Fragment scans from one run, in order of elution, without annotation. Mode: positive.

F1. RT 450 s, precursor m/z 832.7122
mass_to_charge: [184.0742, 647.6002, 773.6262, 774.6296]
relInt: [196, 103, 96, 1000]

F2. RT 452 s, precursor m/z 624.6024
mass_to_charge: [59.0639, 237.2220, 327.2519, 353.2675, 379.2847, 381.3001, 519.4395, 547.4709, 588.5687, 606.5839, 607.4985, 624.5958]
relInt: [44, 42, 105, 1000, 180, 159, 167, 400, 56, 66, 47, 198]

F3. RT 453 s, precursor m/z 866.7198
mass_to_charge: [59.0632, 184.0733, 262.2524, 264.2683, 610.5927, 628.6019, 646.6124, 790.6536, 808.6641, 866.7124]
relInt: [38, 42, 19, 27, 40, 155, 24, 337, 92, 1000]

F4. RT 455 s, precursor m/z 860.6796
mass_to_charge: [184.0735, 802.6298, 830.6445, 860.6736]
relInt: [118, 1000, 51, 441]

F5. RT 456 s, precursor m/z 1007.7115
mass_to_charge: [184.0729, 813.6789, 1007.7055]
relInt: [110, 1000, 201]

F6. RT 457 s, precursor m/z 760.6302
mass_to_charge: [184.0728, 313.2734, 339.2888, 563.5368, 578.5817, 579.5880, 580.5910, 581.5457, 591.5649, 596.5988, 597.5996, 598.6034, 619.5630]
relInt: [382, 413, 204, 1000, 52, 179, 384, 793, 69, 75, 200, 575, 524]

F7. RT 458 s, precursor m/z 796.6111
mass_to_charge: [264.2675, 598.5908, 600.6044, 616.5977, 634.6065, 655.5610, 737.5465, 778.6534, 796.6208]
relInt: [102, 60, 19, 202, 36, 82, 117, 454, 1000]

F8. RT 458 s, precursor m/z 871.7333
mass_to_charge: [184.0735, 813.6805, 871.7335]
relInt: [183, 1000, 118]

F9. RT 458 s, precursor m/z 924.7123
mass_to_charge: [184.0728, 730.5641, 866.6603, 924.7185]
relInt: [85, 42, 1000, 170]

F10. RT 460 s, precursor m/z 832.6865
mass_to_charge: [125.0014, 184.0735, 612.5991, 617.5881, 630.6234, 633.5890, 647.5931, 774.6381, 795.6742, 796.6643, 797.6665, 813.6819, 815.7083, 829.9665]
relInt: [119, 651, 395, 149, 250, 151, 619, 1000, 260, 150, 113, 741, 95, 134]

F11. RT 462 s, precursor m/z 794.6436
mass_to_charge: [184.0743, 245.2215, 250.2584, 262.2512, 405.3272, 419.3549, 614.5717, 614.5960, 632.5890, 639.5443, 653.5901, 794.6454]
relInt: [39, 16, 12, 79, 15, 16, 41, 138, 127, 26, 32, 1000]

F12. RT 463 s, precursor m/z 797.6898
mass_to_charge: [264.2687, 265.2713, 599.5903, 616.6033, 617.6027, 635.6163, 779.6541]
relInt: [128, 73, 98, 54, 353, 51, 1000]

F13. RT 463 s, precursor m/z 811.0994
mass_to_charge: [284.2936, 630.6143, 648.6258]
relInt: [44, 838, 1000]

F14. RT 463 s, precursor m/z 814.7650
mass_to_charge: [125.0004, 184.0734, 185.0762, 796.6733, 812.0682]
relInt: [73, 1000, 369, 197, 112]

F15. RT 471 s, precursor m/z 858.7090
mass_to_charge: [59.0637, 184.0748, 602.5801, 620.5766, 657.5759, 660.6468, 661.6519, 673.6248, 679.6642, 782.6475, 782.6750, 800.6539, 841.7042, 858.7109]
relInt: [27, 26, 14, 12, 14, 22, 14, 238, 29, 35, 17, 43, 31, 1000]

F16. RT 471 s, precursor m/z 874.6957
mass_to_charge: [184.0742, 816.6508, 874.7001]
relInt: [126, 1000, 170]

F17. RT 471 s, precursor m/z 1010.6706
mass_to_charge: [184.0738, 815.6956, 816.6688]
relInt: [102, 78, 1000]

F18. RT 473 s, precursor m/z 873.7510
mass_to_charge: [184.0737, 688.6271, 815.6965, 873.7462]
relInt: [157, 109, 1000, 138]

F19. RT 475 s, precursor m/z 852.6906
mass_to_charge: [184.0724, 264.2670, 642.6146, 654.6171, 656.6312, 672.6229, 834.6764, 852.6831]
relInt: [49, 47, 48, 305, 58, 355, 1000, 799]

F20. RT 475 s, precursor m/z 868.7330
mass_to_charge: [59.0636, 184.0735, 264.2682, 612.6052, 630.6154, 648.6251, 792.6669, 810.6774, 865.9182]
relInt: [97, 475, 116, 120, 456, 72, 1000, 284, 65]

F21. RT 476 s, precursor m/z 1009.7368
mass_to_charge: [184.0739, 815.6928, 1009.7269]
relInt: [105, 1000, 219]

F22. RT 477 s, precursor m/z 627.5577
mass_to_charge: [59.0650, 327.2482, 328.2589, 353.2695, 354.2745, 355.2843, 356.2879, 381.2964, 382.3062, 410.3281, 494.4353, 521.4476, 522.4574, 550.4901]
relInt: [86, 96, 191, 924, 875, 901, 972, 461, 570, 48, 85, 74, 615, 1000]

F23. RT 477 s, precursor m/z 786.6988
mass_to_charge: [264.2684, 265.2718, 588.5951, 604.5965, 605.6050, 606.6077, 624.6193, 768.6594]
relInt: [128, 111, 105, 45, 102, 322, 44, 1000]

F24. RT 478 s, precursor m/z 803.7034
mass_to_charge: [184.0735, 185.0758, 186.0772, 605.6055, 622.6082, 623.6130, 640.6201, 641.6251, 662.6020, 768.6596, 786.6679]
relInt: [493, 141, 41, 52, 136, 695, 198, 1000, 75, 83, 55]

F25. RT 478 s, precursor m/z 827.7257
mass_to_charge: [184.0738, 264.2685, 612.6055, 629.6031, 630.6166, 647.6148, 648.6269, 792.6677, 809.6666, 810.6772]
relInt: [244, 137, 131, 73, 416, 79, 64, 1000, 231, 518]

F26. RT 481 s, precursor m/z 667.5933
mass_to_charge: [59.0635, 266.2841, 474.4088, 530.4529, 631.6172, 648.6291, 649.6319]
relInt: [726, 52, 52, 49, 55, 41, 1000]

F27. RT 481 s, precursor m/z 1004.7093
mass_to_charge: [116.9681, 195.0367, 612.6046, 630.6165, 648.6303, 792.6691, 810.6759, 1004.7051]
relInt: [17, 253, 20, 168, 29, 415, 181, 1000]

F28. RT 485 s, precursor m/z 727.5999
mass_to_charge: [59.0629, 195.0353, 253.0886, 339.2935, 381.2960, 382.2943, 454.3665, 454.3957, 468.3741, 552.5023, 580.5322, 645.5360, 710.6204, 727.5923]
relInt: [111, 144, 9, 15, 33, 33, 36, 36, 18, 13, 40, 141, 15, 1000]

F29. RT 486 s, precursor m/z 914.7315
mass_to_charge: [184.0732, 856.6761, 914.7322]
relInt: [89, 1000, 219]

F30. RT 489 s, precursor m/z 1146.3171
mass_to_charge: [281.0528, 299.0641, 341.0204, 355.0728, 371.1045, 429.0850, 445.1096, 503.0968, 689.6359, 835.1841, 835.6785, 836.1169, 1111.3016, 1146.3198]
relInt: [55, 36, 45, 134, 111, 103, 80, 56, 145, 41, 55, 49, 43, 1000]

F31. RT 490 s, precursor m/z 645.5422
mass_to_charge: [119.0906, 133.1030, 185.1310, 189.1647, 203.1810, 259.2434, 264.2729, 269.2260, 287.2379, 341.3045, 361.2798, 627.5328, 627.5573, 645.5368]
relInt: [12, 22, 19, 16, 31, 26, 20, 59, 144, 232, 34, 70, 16, 1000]

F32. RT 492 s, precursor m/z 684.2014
mass_to_charge: [147.0652, 207.0318, 221.0836, 281.0522, 341.0195, 355.0722, 359.0278, 359.0458, 400.9893, 429.0886, 429.1047, 445.1094, 646.5551, 684.1985]
relInt: [15, 17, 52, 48, 289, 124, 45, 17, 24, 201, 46, 25, 15, 1000]

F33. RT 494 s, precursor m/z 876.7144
mass_to_charge: [184.0726, 689.6360, 690.6411, 691.6461, 818.6560, 870.6891]
relInt: [159, 83, 122, 664, 1000, 287]

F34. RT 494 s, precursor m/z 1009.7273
mass_to_charge: [184.0740, 815.6962, 844.6785, 1009.7187]
relInt: [139, 1000, 156, 197]

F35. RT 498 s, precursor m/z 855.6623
mass_to_charge: [184.0727, 264.2691, 645.6377, 656.6389, 657.6337, 659.6544, 674.6418, 675.6428, 683.5906, 807.5862, 837.6979, 844.6725, 855.6616]
relInt: [118, 58, 58, 48, 332, 41, 65, 322, 88, 121, 1000, 917, 991]

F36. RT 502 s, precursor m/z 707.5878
mass_to_charge: [59.0630, 184.0685, 407.3066, 409.3152, 409.3360, 410.3238, 412.3360, 600.5103, 600.5362, 602.5061, 707.5886]
relInt: [133, 6, 79, 53, 26, 9, 9, 43, 32, 101, 1000]

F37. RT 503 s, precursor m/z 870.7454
mass_to_charge: [59.0639, 184.0735, 264.2689, 614.6215, 632.6320, 650.6403, 794.6829, 812.6938, 867.9058]
relInt: [125, 764, 116, 130, 463, 66, 1000, 287, 150]

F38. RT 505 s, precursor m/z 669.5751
mass_to_charge: [59.0637, 266.2831, 284.2992, 650.6427, 651.6449, 669.5714]
relInt: [281, 36, 34, 85, 668, 1000]

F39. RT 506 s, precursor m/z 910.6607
mass_to_charge: [432.3534, 492.3720, 510.3784, 552.3881, 612.4184, 850.6321, 910.6580]
relInt: [26, 283, 29, 26, 18, 116, 1000]

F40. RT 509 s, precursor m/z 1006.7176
mass_to_charge: [195.0361, 330.2784, 331.2852, 535.3104, 632.6297, 638.4077, 794.6839, 812.6959, 831.5881, 858.6875, 920.6645, 948.7374, 989.7646, 1006.7198]
relInt: [208, 88, 52, 74, 113, 119, 320, 142, 44, 200, 40, 144, 144, 1000]

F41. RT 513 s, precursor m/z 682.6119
mass_to_charge: [381.3005, 382.3015, 383.3097, 384.3185, 385.3215, 407.3157, 408.3193, 409.3247, 410.3334, 411.3367, 575.4992, 576.5056, 577.5093, 665.5580]
relInt: [144, 335, 286, 237, 179, 133, 348, 446, 281, 252, 71, 270, 1000, 59]

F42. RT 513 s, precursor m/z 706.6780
mass_to_charge: [59.0632, 237.2189, 263.2381, 264.2664, 409.3320, 435.3470, 463.3804, 573.4862, 630.6179, 689.5656, 689.6016, 706.6792]
relInt: [140, 9, 12, 14, 126, 194, 9, 218, 45, 11, 9, 1000]

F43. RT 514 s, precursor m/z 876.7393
mass_to_charge: [293.2121, 549.4882, 577.4486, 601.5184, 603.4620, 605.4752, 689.6428, 690.6397, 691.6475, 697.6727, 818.6527, 841.6940, 859.7105, 876.7308]
relInt: [35, 93, 30, 30, 137, 122, 67, 109, 643, 28, 30, 38, 76, 1000]

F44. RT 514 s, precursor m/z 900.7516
mass_to_charge: [59.0627, 195.0345, 237.0835, 253.0899, 573.4877, 575.5031, 601.5204, 603.4485, 611.4652, 629.4715, 715.6580, 842.6792, 865.6890, 883.6962]
relInt: [124, 122, 325, 267, 244, 110, 122, 137, 136, 130, 881, 216, 1000, 154]

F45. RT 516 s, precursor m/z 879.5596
mass_to_charge: [217.0179, 685.5346, 879.5673]
relInt: [71, 1000, 234]

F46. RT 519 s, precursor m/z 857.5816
mass_to_charge: [292.2972, 293.2992, 647.6487, 658.6505, 659.6526, 676.6457, 677.6569, 678.6713, 838.7166, 839.7077, 840.7159]
relInt: [95, 59, 90, 73, 321, 47, 312, 54, 69, 1000, 69]

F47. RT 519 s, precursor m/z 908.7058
mass_to_charge: [184.0718, 573.4770, 617.4886, 737.6232, 861.6071, 862.6279, 872.6859, 872.7298, 873.7460, 894.7084, 895.6909, 896.6860, 898.7211, 908.6973]
relInt: [106, 21, 17, 16, 11, 10, 22, 10, 36, 43, 43, 15, 122, 1000]

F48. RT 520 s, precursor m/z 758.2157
mass_to_charge: [147.0669, 207.0314, 221.0828, 267.0001, 281.0518, 299.0625, 341.0207, 355.0690, 359.0351, 400.9880, 415.0361, 429.0883, 503.1050, 758.2205]
relInt: [11, 11, 35, 10, 146, 28, 60, 58, 15, 13, 46, 88, 133, 1000]

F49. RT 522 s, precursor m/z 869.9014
mass_to_charge: [184.0737, 684.5852, 684.6238, 686.5977, 728.6510, 728.6669, 806.6150, 810.5936, 834.7150, 844.7208, 851.7230, 852.6679, 852.7668, 866.7090]
relInt: [1000, 464, 348, 233, 299, 210, 252, 379, 385, 451, 259, 389, 259, 522]

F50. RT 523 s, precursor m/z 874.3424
mass_to_charge: [125.0003, 184.0739, 185.0768, 870.8992]
relInt: [48, 1000, 184, 50]

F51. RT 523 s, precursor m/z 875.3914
mass_to_charge: [125.0003, 184.0738, 185.0765, 186.0782]
relInt: [45, 1000, 246, 92]

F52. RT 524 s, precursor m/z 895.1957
mass_to_charge: [146.9820, 689.6425, 711.6239, 712.6296, 835.6176, 836.6165, 895.1920]
relInt: [89, 259, 834, 61, 1000, 114, 174]

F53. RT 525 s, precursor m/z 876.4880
mass_to_charge: [184.0736, 185.0772, 186.0786, 689.6414, 690.6464, 691.6531, 696.6598, 819.6458, 820.6465, 840.7233, 872.7047, 873.7108, 874.7045]
relInt: [1000, 266, 195, 129, 184, 182, 41, 49, 49, 43, 687, 675, 46]

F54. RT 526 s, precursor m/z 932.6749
mass_to_charge: [184.0736, 873.7115, 874.7156]
relInt: [78, 164, 1000]

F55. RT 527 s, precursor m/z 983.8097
mass_to_charge: [280.2630, 282.2798, 308.2951, 561.5215, 587.5360, 589.5555, 698.5061, 700.5288, 726.5368, 925.7392, 966.7848, 983.8008]
relInt: [166, 341, 361, 211, 210, 127, 42, 77, 50, 470, 1000, 928]

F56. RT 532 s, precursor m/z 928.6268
mass_to_charge: [59.0629, 293.2140, 601.5155, 629.4744, 631.4930, 825.5625, 868.6091, 911.7310, 928.6284]
relInt: [72, 68, 236, 330, 206, 222, 1000, 58, 213]

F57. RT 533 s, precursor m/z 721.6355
mass_to_charge: [408.3160, 421.3300, 422.3333, 423.3450, 424.3482, 601.5157, 602.5190, 606.5582, 616.5259, 704.5926]
relInt: [54, 387, 460, 411, 494, 151, 1000, 46, 85, 140]

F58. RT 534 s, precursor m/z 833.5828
mass_to_charge: [184.0736, 195.0358, 522.4481, 561.4525, 690.6341, 690.6616, 691.6452, 692.6525, 798.6689, 816.6802, 833.5835]
relInt: [81, 422, 66, 46, 152, 80, 333, 1000, 59, 78, 108]

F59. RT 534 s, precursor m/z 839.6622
mass_to_charge: [522.4628, 547.4666, 548.4773, 549.4852, 550.4873, 565.4825, 566.4758, 566.4982, 568.4918, 576.5005, 780.6442, 804.7134, 822.7197, 839.6701]
relInt: [21, 64, 89, 136, 232, 25, 23, 21, 30, 20, 21, 109, 109, 1000]

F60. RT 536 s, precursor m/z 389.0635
mass_to_charge: [116.9682, 134.9768, 195.0362, 371.0543, 389.0669]
relInt: [337, 48, 1000, 182, 89]

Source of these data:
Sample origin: Mus musculus
Sample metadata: genotype: db/m control; material: Sciatic Nerve; method: positive ion mode; health: control
Title: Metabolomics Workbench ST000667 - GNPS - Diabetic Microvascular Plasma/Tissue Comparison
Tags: Metabolomics Workbench, ST000667, MS analysis
Accession: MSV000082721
